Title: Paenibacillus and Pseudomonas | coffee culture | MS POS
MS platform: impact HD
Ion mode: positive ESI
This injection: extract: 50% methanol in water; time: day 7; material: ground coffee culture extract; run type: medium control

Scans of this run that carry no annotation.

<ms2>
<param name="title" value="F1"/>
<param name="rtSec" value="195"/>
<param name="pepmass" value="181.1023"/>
<mass_to_charge>79.006 83.011 91.009 97.031 105.025 108.001 109.032 110.005 111.013 111.051 112.016 115.012 120.038 121.037 122.055 123.014 123.055 124.024 125.031 135.055 137.033 138.041 139.048 151.053 152.059 153.065 166.077 181.104</mass_to_charge>
<I>5.9 8.3 5.1 8.5 5.1 7.5 15.8 40.9 79.5 7.3 6.4 5.9 6.3 7.4 8.4 26.4 5.4 8.0 100.0 6.9 59.9 23.6 14.8 26.6 30.0 6.0 11.2 13.3</I>
</ms2>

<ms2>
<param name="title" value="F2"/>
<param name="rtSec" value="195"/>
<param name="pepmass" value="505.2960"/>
<mass_to_charge>70.012 80.984 86.048 98.051 120.039 136.037 147.008 148.038 151.041 152.072 154.088 161.027 163.004 180.071 183.119 189.025 203.045 209.100 211.118 233.142 261.107 328.211 395.180 502.192 502.227 503.216 503.278 505.296</mass_to_charge>
<I>18.6 24.6 25.8 34.7 39.9 26.1 18.2 14.9 22.1 100.0 14.7 16.0 16.4 75.4 22.0 33.6 14.5 20.2 25.6 38.0 15.4 18.4 15.9 42.0 35.2 70.6 32.7 97.0</I>
</ms2>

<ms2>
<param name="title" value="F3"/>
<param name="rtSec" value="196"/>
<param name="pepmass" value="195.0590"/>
<mass_to_charge>83.011 108.997 110.028 111.014 123.002 135.054 136.062 137.043 138.029 139.032 176.077 183.037 195.060</mass_to_charge>
<I>4.0 2.7 20.7 1.4 10.5 2.6 1.3 1.0 100.0 5.2 1.8 1.4 29.4</I>
</ms2>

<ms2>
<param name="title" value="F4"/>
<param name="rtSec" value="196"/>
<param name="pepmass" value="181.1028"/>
<mass_to_charge>79.004 80.996 83.011 97.031 109.033 110.004 110.036 111.013 111.051 115.014 121.037 122.041 123.015 123.053 124.023 125.031 133.036 135.052 136.059 137.034 138.041 139.048 151.052 152.060 153.063 163.091 166.077 181.104</mass_to_charge>
<I>2.9 3.2 4.4 6.9 8.5 14.7 3.1 23.4 2.8 3.5 4.7 4.7 13.6 6.2 4.3 36.8 3.1 4.0 4.8 100.0 18.0 6.2 24.4 85.0 8.6 3.2 5.4 16.4</I>
</ms2>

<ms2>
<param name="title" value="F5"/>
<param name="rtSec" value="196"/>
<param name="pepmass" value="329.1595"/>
<mass_to_charge>80.984 123.003 136.039 137.021 138.021 147.008 150.057 160.043 161.028 188.044 200.079 201.068 202.058 213.065 214.064 216.076 226.062 256.079 270.092 271.095 282.094 293.136 310.130 312.108 327.125 327.155 327.190 329.161</mass_to_charge>
<I>14.6 19.6 15.1 49.5 14.5 38.1 12.5 13.8 19.7 14.9 12.4 12.5 16.3 20.7 15.8 16.8 14.5 13.6 16.6 13.0 14.8 27.5 17.3 15.1 33.6 41.3 14.9 100.0</I>
</ms2>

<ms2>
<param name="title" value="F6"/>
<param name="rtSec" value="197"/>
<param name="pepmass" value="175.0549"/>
<mass_to_charge>80.001 80.985 103.011 104.008 107.016 118.025 120.040 126.001 130.026 131.022 132.031 133.015 133.039 134.022 144.041 145.041 146.026 146.047 147.031 147.056 148.040 149.046 157.038 158.025 158.061 159.033 160.042 175.056</mass_to_charge>
<I>10.3 12.4 21.1 11.9 32.6 33.2 11.1 9.5 47.6 39.1 63.0 27.7 18.5 35.9 12.1 51.5 16.2 59.4 18.0 64.2 18.9 9.5 18.4 27.9 19.2 21.6 26.9 100.0</I>
</ms2>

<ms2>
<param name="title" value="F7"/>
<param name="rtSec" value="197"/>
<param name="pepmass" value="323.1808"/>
<mass_to_charge>80.984 95.998 114.013 120.039 134.021 138.090 160.041 165.033 174.060 182.088 187.068 188.075 207.085 214.065 227.071 240.083 242.095 266.097 279.116 280.116 282.089 294.165 306.093 308.113 309.118 321.114 321.141 321.198</mass_to_charge>
<I>26.3 33.5 98.1 17.1 17.1 31.9 17.6 31.1 16.2 100.0 65.1 17.7 28.3 14.3 18.0 14.1 23.8 14.1 15.0 14.1 16.8 27.1 16.4 15.4 24.4 29.2 33.9 15.4</I>
</ms2>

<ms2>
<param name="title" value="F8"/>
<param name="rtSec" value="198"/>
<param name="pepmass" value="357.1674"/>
<mass_to_charge>80.984 95.999 97.001 103.009 120.040 121.043 128.009 131.010 146.024 147.028 164.037 165.031 166.053 174.060 176.040 192.038 202.057 207.086 216.079 295.096 296.075 311.156 338.127 340.135 355.122 355.156 355.190 357.168</mass_to_charge>
<I>6.8 87.2 5.9 9.7 100.0 7.1 10.4 5.5 93.8 9.6 5.4 4.5 33.4 5.4 5.5 9.8 5.2 8.8 5.0 4.5 4.6 4.5 5.6 6.9 6.5 18.3 11.1 67.5</I>
</ms2>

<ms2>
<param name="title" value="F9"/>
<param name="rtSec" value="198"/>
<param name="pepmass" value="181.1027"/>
<mass_to_charge>79.004 83.010 91.007 94.020 95.013 107.039 110.004 111.012 112.016 115.012 121.032 123.016 123.050 124.021 125.031 134.020 135.052 136.071 137.033 138.042 139.043 147.052 151.051 152.059 153.064 165.062 166.076 181.103</mass_to_charge>
<I>3.2 12.3 2.5 2.0 2.7 1.8 4.1 100.0 3.4 1.8 1.8 14.8 2.7 4.4 8.4 1.7 2.7 1.8 35.2 8.3 3.8 2.0 12.0 26.6 5.8 3.5 4.5 14.9</I>
</ms2>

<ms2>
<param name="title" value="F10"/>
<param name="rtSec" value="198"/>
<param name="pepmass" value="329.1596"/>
<mass_to_charge>120.039 122.018 136.039 137.022 147.009 148.041 160.043 163.005 175.046 176.040 187.066 188.043 200.041 200.071 202.060 216.076 217.072 228.080 268.076 270.090 282.090 284.112 309.114 310.125 312.105 327.122 327.158 329.161</mass_to_charge>
<I>33.8 31.6 30.1 29.9 45.1 30.9 47.6 40.2 42.2 42.3 30.7 30.5 28.6 32.1 60.8 47.1 30.1 40.3 36.3 30.4 35.3 45.9 29.9 41.2 32.3 74.1 81.6 100.0</I>
</ms2>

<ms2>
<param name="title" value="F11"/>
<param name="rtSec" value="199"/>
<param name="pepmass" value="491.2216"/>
<mass_to_charge>70.013 80.983 86.049 95.998 110.028 120.040 124.045 137.022 147.008 204.074 213.064 219.123 221.103 233.140 244.074 260.108 261.142 293.135 294.140 302.118 311.149 329.160 330.162 472.171 488.200 489.200 489.299 491.215</mass_to_charge>
<I>14.1 14.6 29.7 13.3 14.1 26.0 12.2 19.6 60.7 13.1 31.3 23.6 43.4 26.6 12.5 23.4 16.4 37.8 12.8 14.7 37.9 100.0 21.4 12.4 42.7 53.1 32.5 48.0</I>
</ms2>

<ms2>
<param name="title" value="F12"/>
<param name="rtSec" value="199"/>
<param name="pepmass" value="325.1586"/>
<mass_to_charge>95.998 114.013 121.025 122.018 136.037 138.091 139.093 160.042 172.044 182.088 187.067 190.057 202.059 214.063 242.091 266.094 267.094 280.076 281.105 282.093 295.167 308.076 308.109 309.116 310.127 323.097 323.130 323.159</mass_to_charge>
<I>51.4 85.8 28.2 34.3 25.8 40.0 32.7 25.3 25.6 100.0 62.8 26.3 44.1 27.1 39.7 30.1 24.6 29.7 26.9 33.4 29.8 31.0 31.1 46.9 27.9 27.5 74.3 83.9</I>
</ms2>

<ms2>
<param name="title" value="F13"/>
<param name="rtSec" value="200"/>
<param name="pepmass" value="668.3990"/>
<mass_to_charge>86.048 110.028 120.039 157.098 163.006 199.151 227.150 241.057 284.106 312.103 313.105 380.174 397.198 398.202 425.195 426.199 427.202 510.288 538.284 539.286 540.290 651.372 652.371 665.330 666.253 666.299 666.367 668.390</mass_to_charge>
<I>59.6 3.4 4.2 5.3 5.6 9.8 7.7 4.0 10.2 43.2 8.6 3.3 78.3 17.9 100.0 25.5 5.7 8.4 43.0 11.2 3.4 4.7 3.2 5.9 7.7 9.2 4.8 3.8</I>
</ms2>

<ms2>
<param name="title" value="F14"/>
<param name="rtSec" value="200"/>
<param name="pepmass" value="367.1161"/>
<mass_to_charge>80.985 86.048 110.017 116.991 120.039 135.005 137.021 144.992 145.998 146.024 150.055 159.057 163.005 164.010 187.065 188.041 189.047 191.043 200.078 202.057 268.072 306.092 322.126 348.113 350.126 352.141 365.138 365.174</mass_to_charge>
<I>2.8 2.9 2.4 4.8 2.7 19.4 3.8 17.5 2.5 8.8 2.6 4.9 100.0 12.3 2.5 14.9 4.3 2.9 2.5 2.7 3.3 2.5 3.5 3.2 4.5 3.0 9.8 6.9</I>
</ms2>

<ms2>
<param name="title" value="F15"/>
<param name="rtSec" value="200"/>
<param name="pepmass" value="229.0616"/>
<mass_to_charge>144.044 154.034 155.050 156.047 158.061 160.044 164.036 164.074 165.037 168.023 168.045 172.045 183.051 184.049 185.045 186.041 186.063 187.066 200.040 201.075 211.050 212.054 213.049 214.036 215.039 227.060 227.095 229.064</mass_to_charge>
<I>10.9 8.5 13.2 9.1 8.7 9.0 13.8 22.9 10.9 22.4 8.5 11.8 100.0 15.3 10.0 9.4 21.4 13.9 8.9 8.4 32.1 13.5 12.6 81.2 12.1 11.7 17.3 56.0</I>
</ms2>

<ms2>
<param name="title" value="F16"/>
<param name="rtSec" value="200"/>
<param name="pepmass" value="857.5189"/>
<mass_to_charge>80.984 86.048 110.027 120.041 136.038 137.023 156.043 163.006 184.078 197.097 205.068 211.116 261.095 279.115 318.129 319.123 367.116 613.334 614.337 726.428 727.432 744.435 745.429 854.421 854.934 855.406 855.518 857.519</mass_to_charge>
<I>1.5 2.9 1.7 1.7 1.2 1.4 2.0 3.6 1.2 1.3 1.7 1.8 1.1 1.3 2.9 2.0 1.2 3.3 1.1 2.3 1.5 3.5 1.9 5.2 1.1 4.8 4.1 100.0</I>
</ms2>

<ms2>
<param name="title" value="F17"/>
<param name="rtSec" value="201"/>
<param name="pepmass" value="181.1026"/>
<mass_to_charge>80.995 83.011 98.930 103.009 109.033 110.015 111.012 121.029 122.021 123.014 123.052 125.030 126.015 133.036 135.054 137.033 138.040 139.023 139.048 145.038 151.050 152.060 153.063 162.058 165.058 166.079 179.083 181.103</mass_to_charge>
<I>11.6 20.2 13.6 12.9 26.0 24.9 65.9 10.2 10.7 20.8 20.8 29.7 15.0 9.4 19.3 46.8 27.3 8.5 9.0 9.5 57.9 100.0 12.0 13.6 11.9 21.2 9.6 34.7</I>
</ms2>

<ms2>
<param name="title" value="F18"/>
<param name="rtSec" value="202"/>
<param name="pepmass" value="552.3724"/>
<mass_to_charge>70.013 86.048 110.028 114.013 120.040 126.015 150.056 182.087 183.089 183.119 184.121 210.085 211.118 212.121 227.089 229.130 230.134 295.185 306.201 324.213 342.226 421.271 439.285 549.228 549.299 550.250 550.303 552.373</mass_to_charge>
<I>10.8 10.7 18.8 2.7 3.0 2.8 7.6 13.6 3.0 44.1 4.1 3.0 59.5 6.9 13.9 100.0 15.6 3.0 3.7 13.4 5.8 2.6 4.1 4.1 4.5 7.3 4.6 11.9</I>
</ms2>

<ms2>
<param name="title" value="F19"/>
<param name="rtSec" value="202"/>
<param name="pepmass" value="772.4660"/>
<mass_to_charge>86.049 110.028 120.039 156.044 163.006 183.120 193.105 211.117 223.082 229.130 235.093 290.134 318.129 403.223 431.224 613.370 614.370 641.369 642.372 659.377 660.380 769.345 769.388 770.296 770.347 770.396 770.488 772.467</mass_to_charge>
<I>2.7 2.1 1.8 2.1 3.0 2.6 1.8 3.2 2.1 2.0 3.6 1.9 3.7 3.6 3.3 3.8 1.8 3.4 2.4 6.3 2.4 6.0 7.5 5.0 8.8 6.9 8.6 100.0</I>
</ms2>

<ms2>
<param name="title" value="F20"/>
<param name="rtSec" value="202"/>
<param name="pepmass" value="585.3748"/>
<mass_to_charge>70.013 80.984 86.048 110.027 120.040 163.007 183.119 184.122 211.118 212.122 217.108 228.146 229.148 245.106 246.108 340.187 342.169 358.201 359.202 375.227 455.262 457.273 472.287 568.352 582.212 582.252 583.277 585.372</mass_to_charge>
<I>17.6 7.1 18.0 7.3 33.5 7.6 85.6 12.7 77.9 9.2 48.2 100.0 13.2 76.8 13.8 8.6 9.9 43.2 13.4 16.2 19.4 9.5 8.9 6.2 11.7 13.6 17.7 31.8</I>
</ms2>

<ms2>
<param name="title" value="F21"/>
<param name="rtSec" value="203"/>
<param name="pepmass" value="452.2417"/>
<mass_to_charge>70.012 80.984 86.048 110.029 111.031 120.040 130.025 150.055 155.059 156.043 159.058 163.006 183.118 195.058 197.102 211.118 222.076 227.090 245.107 253.110 271.123 272.121 363.190 434.144 449.199 449.235 450.149 450.187</mass_to_charge>
<I>5.6 9.3 12.2 100.0 7.4 11.2 7.4 6.5 7.3 28.3 17.6 6.2 19.0 8.1 10.8 8.2 8.4 12.7 8.5 7.3 8.2 6.2 6.0 5.7 10.7 6.9 16.6 29.4</I>
</ms2>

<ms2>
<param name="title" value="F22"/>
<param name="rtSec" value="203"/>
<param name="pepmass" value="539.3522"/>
<mass_to_charge>86.048 87.052 110.027 120.040 131.079 136.039 152.073 155.047 163.005 183.046 195.059 197.100 199.153 200.155 227.152 245.107 249.141 268.145 296.143 297.146 381.239 382.242 409.236 410.239 536.220 536.266 536.308 537.232</mass_to_charge>
<I>100.0 5.3 2.3 4.2 5.1 1.9 1.9 4.3 2.0 5.9 3.1 2.8 16.0 2.1 6.9 3.6 1.9 16.1 39.9 9.7 28.8 4.0 29.5 7.7 4.5 3.8 2.9 6.9</I>
</ms2>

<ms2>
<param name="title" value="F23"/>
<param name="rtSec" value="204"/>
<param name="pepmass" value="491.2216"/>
<mass_to_charge>80.985 86.048 137.022 147.008 149.023 158.084 161.026 207.086 213.065 219.124 220.125 221.105 245.107 249.105 251.085 251.122 260.107 267.117 293.135 294.137 311.148 312.150 329.160 330.163 488.183 488.197 489.198 489.233</mass_to_charge>
<I>5.1 11.1 5.6 41.5 6.1 9.7 5.0 5.2 4.8 29.3 5.8 5.8 7.3 8.9 5.5 4.9 4.8 7.6 22.0 5.0 25.7 6.1 100.0 19.2 8.1 8.1 12.8 9.6</I>
</ms2>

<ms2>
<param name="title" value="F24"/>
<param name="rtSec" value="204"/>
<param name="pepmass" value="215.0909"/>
<mass_to_charge>103.010 105.026 109.033 111.013 137.033 144.044 145.039 146.023 146.059 147.031 157.040 159.035 160.041 161.033 162.059 170.029 171.059 172.045 173.052 173.075 174.068 185.044 198.053 199.057 200.043 203.031 213.075 215.091</mass_to_charge>
<I>12.8 100.0 33.2 87.1 35.3 16.9 11.9 21.8 26.7 26.8 12.6 13.6 17.9 14.8 24.3 12.6 18.2 49.4 19.6 12.5 13.7 13.6 21.9 29.5 15.2 14.5 17.5 16.8</I>
</ms2>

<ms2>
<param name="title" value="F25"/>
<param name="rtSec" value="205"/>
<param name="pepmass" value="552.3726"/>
<mass_to_charge>70.013 86.047 110.028 120.040 136.038 150.056 154.089 182.088 183.118 193.068 195.058 211.117 212.118 227.086 229.131 230.135 237.065 245.097 297.143 306.201 324.212 325.142 533.210 549.225 549.306 550.216 550.355 552.374</mass_to_charge>
<I>13.9 17.4 16.4 10.5 8.1 30.5 7.5 12.1 38.8 6.9 6.3 50.1 5.7 8.2 100.0 13.8 5.3 9.3 9.6 5.9 11.9 4.7 4.7 13.4 11.8 20.8 6.0 18.9</I>
</ms2>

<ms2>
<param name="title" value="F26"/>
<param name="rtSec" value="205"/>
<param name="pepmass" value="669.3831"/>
<mass_to_charge>86.048 87.051 120.040 132.062 157.101 163.005 199.153 211.116 213.061 227.150 229.130 241.060 245.164 246.168 247.121 284.105 312.103 313.105 397.198 398.201 425.195 426.199 427.201 510.290 538.283 539.291 666.304 667.315</mass_to_charge>
<I>91.8 6.3 5.8 4.1 6.3 5.0 13.3 3.7 4.4 5.8 4.4 10.8 34.7 6.5 4.9 14.3 58.3 9.8 100.0 22.3 89.0 23.8 4.3 5.1 21.9 5.6 8.4 9.2</I>
</ms2>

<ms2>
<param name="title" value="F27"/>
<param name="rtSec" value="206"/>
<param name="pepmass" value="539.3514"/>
<mass_to_charge>80.985 86.048 87.052 110.029 120.040 131.078 136.037 140.106 163.005 180.075 183.046 195.059 199.152 227.151 268.147 296.144 297.143 381.238 382.242 409.234 410.239 522.328 536.227 536.323 537.194 537.228 537.269 537.325</mass_to_charge>
<I>3.8 100.0 5.9 2.9 3.0 2.9 3.4 3.1 3.8 3.0 4.9 3.8 13.0 5.8 14.1 33.8 8.8 29.0 6.8 30.6 8.7 3.3 7.7 9.7 8.1 7.6 9.7 5.5</I>
</ms2>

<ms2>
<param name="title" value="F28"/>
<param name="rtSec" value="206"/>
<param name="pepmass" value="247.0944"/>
<mass_to_charge>80.985 91.008 121.035 128.023 135.054 136.037 145.033 160.043 161.054 172.044 174.062 176.037 187.059 188.042 190.059 199.054 201.072 202.060 203.065 203.087 204.077 214.050 215.053 216.059 228.079 229.072 230.081 245.107</mass_to_charge>
<I>16.3 14.3 34.8 11.8 33.8 16.6 13.7 18.4 11.4 11.9 18.6 13.3 19.7 14.1 19.9 12.0 31.6 26.2 16.0 19.9 13.5 12.3 32.6 12.4 13.3 100.0 63.1 81.7</I>
</ms2>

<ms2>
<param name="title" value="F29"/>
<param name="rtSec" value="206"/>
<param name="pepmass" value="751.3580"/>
<mass_to_charge>70.011 86.048 110.028 120.041 129.063 136.038 159.057 163.007 173.061 177.023 183.119 194.088 211.116 225.137 229.127 239.120 244.074 247.093 259.072 261.105 316.172 338.192 360.140 409.229 748.325 748.376 749.386 751.358</mass_to_charge>
<I>2.2 5.3 2.9 3.3 2.1 2.8 2.1 2.4 2.4 2.1 2.3 3.9 4.5 2.2 3.0 2.3 2.7 3.1 2.1 2.5 2.1 2.9 2.2 2.6 9.8 8.1 7.1 100.0</I>
</ms2>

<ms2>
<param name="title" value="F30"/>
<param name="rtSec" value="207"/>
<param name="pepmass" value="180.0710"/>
<mass_to_charge>91.007 94.020 104.006 107.043 109.007 109.031 111.013 118.023 119.032 120.036 121.036 122.019 124.035 133.014 134.019 134.056 135.030 136.038 137.039 146.023 147.031 148.027 152.058 160.040 162.058 165.048 178.058 180.071</mass_to_charge>
<I>10.9 7.4 5.1 5.5 9.7 5.5 5.3 16.4 18.6 5.0 5.1 7.5 6.6 58.4 9.6 6.0 4.9 6.0 9.4 32.2 100.0 8.0 8.6 10.0 55.7 6.8 7.2 13.4</I>
</ms2>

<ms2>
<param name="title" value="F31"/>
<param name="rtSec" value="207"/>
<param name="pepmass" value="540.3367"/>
<mass_to_charge>86.048 87.052 120.039 132.064 155.047 170.122 183.046 190.055 195.059 199.153 200.156 211.116 227.151 245.163 246.167 268.145 269.148 296.143 297.146 381.240 382.242 409.236 410.238 537.225 537.259 538.211 538.248 540.338</mass_to_charge>
<I>100.0 4.3 1.4 4.0 5.9 4.5 7.1 1.5 1.5 14.3 1.8 1.3 7.1 31.7 4.5 13.3 2.4 28.9 5.4 13.3 3.2 10.5 3.6 1.9 1.9 2.6 2.8 1.4</I>
</ms2>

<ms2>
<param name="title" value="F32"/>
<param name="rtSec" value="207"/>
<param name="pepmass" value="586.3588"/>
<mass_to_charge>70.013 86.047 120.040 156.042 183.119 184.123 211.117 212.122 217.108 228.147 229.130 230.133 245.105 246.110 253.105 275.155 340.186 358.199 359.203 376.212 455.260 473.269 583.235 583.274 584.226 584.265 584.338 586.357</mass_to_charge>
<I>10.9 7.6 18.9 4.6 38.4 4.8 47.1 5.6 22.5 7.2 100.0 16.8 30.1 4.6 3.4 3.8 4.8 24.4 4.4 13.3 4.1 6.5 4.3 4.9 7.1 7.2 3.9 18.4</I>
</ms2>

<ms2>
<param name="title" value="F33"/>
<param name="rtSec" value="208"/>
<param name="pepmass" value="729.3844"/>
<mass_to_charge>70.013 86.048 110.029 120.040 121.043 163.006 185.134 213.133 227.081 245.091 246.094 247.094 296.177 314.192 344.184 358.183 372.180 373.179 385.236 395.255 457.275 484.309 485.270 726.250 726.302 726.352 727.303 727.370</mass_to_charge>
<I>3.0 15.1 3.6 27.5 3.0 3.1 3.5 3.7 3.6 100.0 11.1 5.0 2.7 3.6 4.4 4.0 15.4 3.0 3.1 2.6 3.1 3.5 3.1 4.7 4.8 7.2 5.7 6.7</I>
</ms2>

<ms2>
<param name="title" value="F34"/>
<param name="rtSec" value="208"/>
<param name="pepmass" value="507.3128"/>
<mass_to_charge>86.048 95.997 120.042 136.037 137.023 147.007 150.020 156.141 158.083 195.058 217.071 233.141 235.120 236.122 253.171 263.118 338.193 392.245 394.226 488.187 504.160 504.206 504.236 504.325 505.196 505.222 505.337 507.313</mass_to_charge>
<I>25.2 9.8 9.9 10.6 9.3 6.9 11.1 11.1 44.5 12.3 8.5 19.4 100.0 12.7 7.0 13.5 6.8 11.5 23.5 6.7 9.6 17.9 21.3 7.2 24.0 26.0 27.0 86.7</I>
</ms2>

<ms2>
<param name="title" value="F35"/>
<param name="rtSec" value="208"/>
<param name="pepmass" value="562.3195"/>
<mass_to_charge>86.048 110.028 120.040 207.085 209.075 221.103 223.044 227.090 244.107 245.100 290.130 317.143 318.127 336.139 337.140 403.222 404.225 431.219 448.243 449.230 450.234 451.237 559.229 559.270 559.308 560.222 560.257 562.319</mass_to_charge>
<I>2.6 2.6 1.8 3.0 1.2 1.3 1.6 2.2 1.2 2.2 2.4 2.1 2.7 17.4 3.5 7.0 2.4 3.1 1.5 54.8 13.3 1.9 2.0 1.6 1.5 4.7 3.4 100.0</I>
</ms2>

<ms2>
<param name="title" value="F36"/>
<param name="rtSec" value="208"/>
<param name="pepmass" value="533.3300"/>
<mass_to_charge>70.013 80.984 86.048 120.038 163.005 166.090 180.070 180.107 182.087 183.120 193.067 194.090 211.119 226.094 245.103 246.091 329.161 342.227 420.240 514.190 516.207 530.213 530.240 530.287 531.214 531.244 531.313 533.329</mass_to_charge>
<I>12.3 16.6 11.0 15.9 12.4 72.1 14.1 25.0 16.8 19.2 16.8 45.2 16.4 25.4 14.3 9.9 17.6 10.7 13.5 10.5 10.5 22.8 23.4 16.7 32.8 28.1 19.5 100.0</I>
</ms2>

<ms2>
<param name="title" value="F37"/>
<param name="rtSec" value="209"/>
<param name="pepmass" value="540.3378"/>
<mass_to_charge>80.984 86.048 87.052 120.040 132.064 136.039 155.047 163.006 170.121 177.026 183.046 195.058 199.152 200.156 227.151 245.164 246.167 268.145 269.148 296.143 297.145 381.239 382.243 409.236 410.239 537.233 538.243 538.313</mass_to_charge>
<I>1.6 100.0 4.2 1.3 3.0 1.6 7.7 1.4 1.8 1.2 7.2 2.2 11.2 1.7 6.5 19.0 3.0 14.3 2.3 22.4 3.9 13.3 3.1 12.0 2.8 1.7 4.1 1.9</I>
</ms2>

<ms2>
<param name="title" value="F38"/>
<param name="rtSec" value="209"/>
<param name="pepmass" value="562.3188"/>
<mass_to_charge>80.983 86.048 110.027 120.039 137.023 151.087 183.119 207.086 208.090 211.117 221.103 227.089 244.108 245.090 246.095 290.127 317.139 336.139 337.139 358.184 403.221 449.231 450.233 559.234 560.229 560.265 560.358 562.322</mass_to_charge>
<I>3.8 5.1 6.4 7.2 3.0 5.3 4.8 37.8 3.6 4.0 4.1 9.0 3.1 30.2 4.5 3.5 3.4 16.6 3.6 9.2 7.1 45.2 10.3 6.4 11.0 10.4 4.1 100.0</I>
</ms2>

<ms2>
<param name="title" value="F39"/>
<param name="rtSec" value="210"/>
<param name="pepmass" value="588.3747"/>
<mass_to_charge>70.013 86.048 120.040 183.119 185.134 211.117 213.132 217.108 218.111 226.092 229.130 230.133 231.146 233.142 245.106 246.109 253.135 261.138 358.200 359.205 376.211 457.274 585.247 585.294 586.251 586.274 586.360 588.376</mass_to_charge>
<I>9.8 11.6 13.5 16.8 10.2 19.1 8.6 67.7 11.0 5.2 50.3 5.3 7.4 7.3 100.0 14.4 4.2 4.8 47.7 10.6 4.5 8.0 8.1 6.8 13.1 11.8 10.1 9.1</I>
</ms2>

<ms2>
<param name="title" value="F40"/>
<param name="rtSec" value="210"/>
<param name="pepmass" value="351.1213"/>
<mass_to_charge>80.985 91.006 95.998 119.008 120.038 137.023 147.008 148.013 159.056 176.041 188.044 190.057 202.060 217.068 226.061 240.076 248.118 253.075 280.112 292.107 324.107 332.113 333.114 334.122 335.128 336.103 349.106 349.146</mass_to_charge>
<I>4.9 4.0 4.9 21.7 6.3 4.8 100.0 10.2 4.2 4.1 4.3 3.8 4.5 3.8 4.8 3.7 4.6 3.6 13.0 3.7 3.8 4.8 4.0 5.7 4.4 3.9 5.7 12.9</I>
</ms2>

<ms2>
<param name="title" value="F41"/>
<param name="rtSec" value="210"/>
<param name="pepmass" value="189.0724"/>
<mass_to_charge>91.007 107.016 115.013 117.016 118.025 120.040 121.035 128.023 132.040 133.014 133.038 134.022 144.043 145.037 146.024 146.051 147.033 147.054 148.040 149.046 159.035 159.057 160.042 161.047 161.073 162.057 174.052 189.072</mass_to_charge>
<I>16.9 15.6 18.6 25.1 33.1 11.9 35.2 15.1 17.4 18.1 19.3 12.9 27.2 37.9 34.3 20.1 66.0 15.1 20.3 15.7 11.6 50.7 68.9 24.2 17.1 21.6 15.7 100.0</I>
</ms2>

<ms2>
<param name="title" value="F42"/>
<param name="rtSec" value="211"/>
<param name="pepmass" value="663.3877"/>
<mass_to_charge>70.013 86.048 114.085 120.040 163.007 166.090 183.119 194.089 211.118 227.090 228.147 313.177 314.180 326.156 341.171 408.220 410.236 436.215 438.233 568.350 569.351 618.367 660.283 660.344 660.438 661.281 661.348 663.389</mass_to_charge>
<I>3.2 3.7 8.1 3.3 2.2 10.4 5.1 15.8 2.9 3.3 7.4 7.1 2.3 2.5 3.5 8.5 4.1 2.4 2.7 6.1 2.2 3.5 4.8 3.8 2.7 6.1 4.9 100.0</I>
</ms2>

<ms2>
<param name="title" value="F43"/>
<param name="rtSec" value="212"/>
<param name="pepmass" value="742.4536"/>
<mass_to_charge>70.013 86.048 120.041 127.047 155.046 183.119 211.117 212.121 217.108 231.144 245.102 284.120 302.136 324.212 338.192 359.159 399.194 441.301 442.303 484.287 512.283 597.380 625.367 739.311 739.418 740.295 740.344 742.453</mass_to_charge>
<I>12.1 24.0 15.8 22.7 67.0 71.8 100.0 18.5 15.5 32.2 18.2 29.6 26.8 40.8 15.2 12.6 34.1 88.8 25.2 25.3 30.6 17.9 37.4 19.2 11.7 20.7 27.8 50.7</I>
</ms2>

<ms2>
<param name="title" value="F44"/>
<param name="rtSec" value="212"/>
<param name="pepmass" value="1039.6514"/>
<mass_to_charge>163.007 226.099 310.197 409.269 411.245 439.206 492.314 510.328 581.376 591.388 609.398 610.401 680.436 681.439 694.450 793.530 794.523 906.613 907.614 1035.505 1036.422 1036.534 1036.604 1037.377 1037.414 1037.528 1037.566 1039.650</mass_to_charge>
<I>17.1 14.0 29.5 31.3 18.5 13.8 21.0 34.9 19.5 28.8 28.9 19.3 73.0 22.1 16.7 49.4 17.2 35.3 13.9 16.0 26.3 48.7 22.4 29.8 26.6 52.9 51.2 100.0</I>
</ms2>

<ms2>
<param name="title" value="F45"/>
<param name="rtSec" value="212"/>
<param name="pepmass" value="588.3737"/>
<mass_to_charge>70.013 86.047 120.039 183.119 184.068 185.134 195.157 207.159 211.117 213.133 217.108 218.110 229.130 230.132 231.146 233.143 245.106 246.110 251.154 253.131 261.140 358.200 359.204 457.277 585.266 586.252 586.291 588.373</mass_to_charge>
<I>12.6 11.1 17.2 16.5 10.0 9.9 9.6 6.2 24.7 8.2 68.3 12.5 41.0 6.8 7.7 10.2 100.0 13.0 8.0 7.6 6.8 44.6 12.4 7.8 13.3 18.6 14.6 15.8</I>
</ms2>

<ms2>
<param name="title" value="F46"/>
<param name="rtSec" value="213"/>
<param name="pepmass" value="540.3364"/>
<mass_to_charge>80.985 86.048 87.052 110.029 120.040 140.107 155.048 183.048 195.060 199.152 204.074 207.087 226.094 227.154 245.164 246.168 268.145 296.110 296.144 297.144 381.238 382.242 409.236 410.231 537.227 537.271 538.230 538.321</mass_to_charge>
<I>5.6 100.0 3.5 5.1 4.5 10.3 4.6 7.3 5.4 8.7 3.2 10.4 5.3 3.4 17.3 3.1 16.7 3.4 25.1 5.4 15.7 5.0 9.5 3.5 8.0 5.8 12.4 4.0</I>
</ms2>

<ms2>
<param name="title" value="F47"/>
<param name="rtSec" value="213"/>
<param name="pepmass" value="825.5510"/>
<mass_to_charge>86.048 183.119 211.118 272.140 310.197 311.198 367.221 385.231 393.241 411.251 412.257 482.327 492.316 493.320 510.325 511.328 563.354 581.365 582.370 694.454 695.462 822.336 822.397 822.443 823.334 823.385 823.479 825.551</mass_to_charge>
<I>13.5 35.4 66.8 21.9 62.3 13.6 14.1 15.3 53.0 76.4 19.5 14.8 50.0 16.4 49.2 13.1 20.3 82.8 23.5 37.5 14.1 19.6 16.9 19.6 14.0 17.1 13.9 100.0</I>
</ms2>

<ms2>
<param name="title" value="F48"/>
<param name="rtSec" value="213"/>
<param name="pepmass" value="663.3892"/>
<mass_to_charge>86.048 114.086 120.040 136.038 156.041 166.090 176.040 177.025 183.122 194.089 211.118 227.091 228.147 229.129 245.105 298.157 313.176 341.172 408.221 410.234 568.349 660.276 660.333 660.410 661.281 661.332 661.373 663.389</mass_to_charge>
<I>8.9 9.7 6.0 10.3 4.8 10.9 5.3 5.3 10.2 11.1 5.6 6.4 11.7 4.6 4.4 4.5 7.3 4.8 9.3 4.4 6.8 8.6 9.7 5.0 10.2 10.2 10.3 100.0</I>
</ms2>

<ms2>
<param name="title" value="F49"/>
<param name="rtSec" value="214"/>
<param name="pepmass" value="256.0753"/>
<mass_to_charge>80.983 122.043 144.045 146.025 147.008 149.072 159.033 160.042 168.047 170.064 173.074 174.024 188.041 210.064 212.043 212.077 213.077 214.055 226.061 228.075 229.073 238.065 241.049 243.093 254.061 254.095 254.131 256.075</mass_to_charge>
<I>31.6 41.8 22.0 38.9 22.9 19.6 22.0 71.5 18.1 23.5 19.6 20.7 45.5 28.1 20.1 30.6 18.8 23.2 25.8 20.1 22.4 19.4 22.9 18.4 39.6 39.3 24.6 100.0</I>
</ms2>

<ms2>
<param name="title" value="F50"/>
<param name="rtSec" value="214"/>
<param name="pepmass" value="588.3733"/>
<mass_to_charge>70.012 86.049 110.028 120.039 136.036 183.118 185.136 195.158 211.118 217.107 229.130 230.134 231.144 245.106 246.108 251.153 259.121 261.093 329.160 358.200 359.201 376.212 457.279 473.270 585.254 586.241 586.355 588.372</mass_to_charge>
<I>13.2 19.5 10.1 26.3 10.5 22.8 9.4 27.0 42.1 69.7 80.6 16.2 12.9 100.0 20.5 17.0 16.5 11.3 16.2 50.6 11.3 9.9 11.3 9.8 21.3 35.8 22.4 14.4</I>
</ms2>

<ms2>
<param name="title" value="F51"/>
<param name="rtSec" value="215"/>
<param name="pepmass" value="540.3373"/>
<mass_to_charge>80.984 86.048 87.052 120.041 132.064 140.106 151.087 155.047 183.046 195.057 199.151 207.086 226.095 227.150 245.163 246.165 268.146 269.150 296.143 297.147 381.238 382.242 409.235 410.239 537.227 537.290 538.211 538.236</mass_to_charge>
<I>2.5 100.0 4.8 2.5 5.3 7.7 3.6 7.3 7.6 4.1 17.8 11.2 7.5 5.0 40.0 4.0 13.1 3.0 23.5 5.3 13.1 3.5 10.9 2.8 3.7 2.5 4.7 5.1</I>
</ms2>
